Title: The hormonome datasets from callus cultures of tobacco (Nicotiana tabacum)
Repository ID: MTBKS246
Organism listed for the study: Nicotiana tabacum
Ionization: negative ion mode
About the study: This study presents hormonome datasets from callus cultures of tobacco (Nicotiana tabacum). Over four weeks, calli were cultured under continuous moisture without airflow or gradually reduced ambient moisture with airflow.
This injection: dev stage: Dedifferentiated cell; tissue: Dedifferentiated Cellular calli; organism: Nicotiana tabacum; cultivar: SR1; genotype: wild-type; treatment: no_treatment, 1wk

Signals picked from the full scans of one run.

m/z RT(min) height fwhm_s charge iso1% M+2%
291.128 6.86 6.0e3 4 - - -
289.174 6.86 1.6e3 3 - - -
289.051 6.88 4.1e3 4 - - -
291.096 6.89 7.3e5 5 - - -
291.067 6.89 1.3e5 5 - - -
289.002 6.91 5.8e3 5 - - -
289.075 6.92 1.3e4 4 - - -
289.155 6.92 3.0e3 2 - - -
291.108 6.94 3.0e4 6 - - -
289.104 6.95 2.9e3 6 - - -
291.145 6.96 7.4e4 9 - - -
291.181 7.01 1.7e5 4 - - -
289.032 7.02 2.4e3 4 - - -
291.126 7.04 1.1e3 2 - - -
289.075 7.08 2.9e4 5 - - -
291.072 7.08 2.3e3 3 - - -
291.135 7.11 1.6e5 6 - - -
289.120 7.12 4.7e3 24 - - -
289.093 7.13 3.4e4 7 - - -
291.099 7.16 5.4e4 4 - - -
291.091 7.17 1.0e5 6 - - -
289.166 7.18 3.3e5 12 - - -
289.112 7.21 1.3e3 3 - - -
289.034 7.21 2.8e3 3 - - -
289.149 7.21 1.7e3 2 - - -
291.145 7.24 1.3e5 5 - - -
291.160 7.27 1.8e3 4 - - -
291.099 7.31 5.5e4 5 - - -
289.103 7.34 4.5e3 5 - - -
290.988 7.35 2.0e3 7 - - -
289.061 7.36 3.3e4 24 - - -
289.072 7.37 1.9e4 4 - - -
291.126 7.37 4.3e3 5 - - -
291.160 7.38 1.8e3 6 - - -
289.120 7.39 1.4e5 3 - - -
289.093 7.39 5.5e4 5 - - -
290.988 7.42 2.2e3 5 - - -
289.036 7.42 1.8e3 5 - - -
291.073 7.43 2.6e3 4 - - -
291.172 7.47 1.2e4 4 - - -
289.166 7.48 6.3e5 4 - - -
291.127 7.48 2.9e3 3 - - -
289.130 7.48 2.4e5 4 - - -
291.052 7.49 3.2e3 3 - - -
140.986 7.53 4.0e4 2 - - -
137.049 7.54 7.6e3 4 - - -
137.052 7.54 5.6e3 5 - - -
137.097 7.54 1.4e3 3 - - -
137.004 7.55 2.8e3 28 - - -
141.017 7.56 4.9e4 34 - - -
141.056 7.56 2.3e4 10 - - -
141.092 7.57 1.3e4 6 - - -
136.991 7.61 2.1e3 8 - - -
137.028 7.61 1.2e3 2 - - -
137.036 7.65 2.8e3 10 - - -
137.020 7.67 1.5e4 5 - - -
140.986 7.68 4.1e4 3 - - -
137.030 7.71 7.4e2 3 - - -
137.044 7.75 1.7e3 12 - - -
141.019 7.75 1.7e4 71 - - -
141.031 7.75 3.9e3 33 - - -
137.097 7.77 1.2e3 3 - - -
140.986 7.79 3.5e4 3 - - -
137.024 7.81 1.8e5 19 - - -
140.986 7.85 3.6e4 2 - - -
137.024 7.86 2.1e5 4 - - -
141.092 7.89 1.2e4 9 - - -
140.986 7.90 4.3e4 8 - - -
137.061 7.92 1.7e4 6 - - -
137.036 7.92 3.4e3 21 - - -
136.974 7.96 1.6e3 4 - - -
140.994 7.97 7.1e2 3 - - -
137.019 7.99 1.2e3 3 - - -
137.018 8.01 1.3e3 3 - - -
136.999 8.04 1.3e3 27 - - -
141.050 8.04 4.7e5 7 - - -
137.029 8.05 1.2e3 2 - - -
141.044 8.07 2.7e3 3 - - -
136.863 8.07 5.4e2 2 - - -
137.039 8.09 1.2e3 3 - - -
140.995 8.11 5.4e2 2 - - -
137.024 8.13 8.7e5 8 - - -
140.986 8.17 2.8e4 5 - - -
136.999 8.24 1.5e3 29 - - -
140.986 8.25 4.3e4 5 - - -
137.061 8.27 4.1e3 14 - - -
137.044 8.27 1.1e3 6 - - -
137.097 8.29 3.6e3 5 - - -
141.092 8.30 1.2e4 17 - - -
137.019 8.33 9.5e2 4 - - -
141.031 8.36 3.9e3 12 - - -
137.004 8.38 2.1e3 17 - - -
141.056 8.39 5.1e4 6 - - -
141.050 8.47 4.8e3 3 - - -
137.049 8.49 1.8e3 6 - - -
137.052 8.49 1.6e3 5 - - -
140.986 8.54 3.8e4 2 - - -
137.097 8.58 8.9e2 5 - - -
141.002 8.58 5.3e2 5 - - -
136.991 8.59 2.2e3 22 - - -
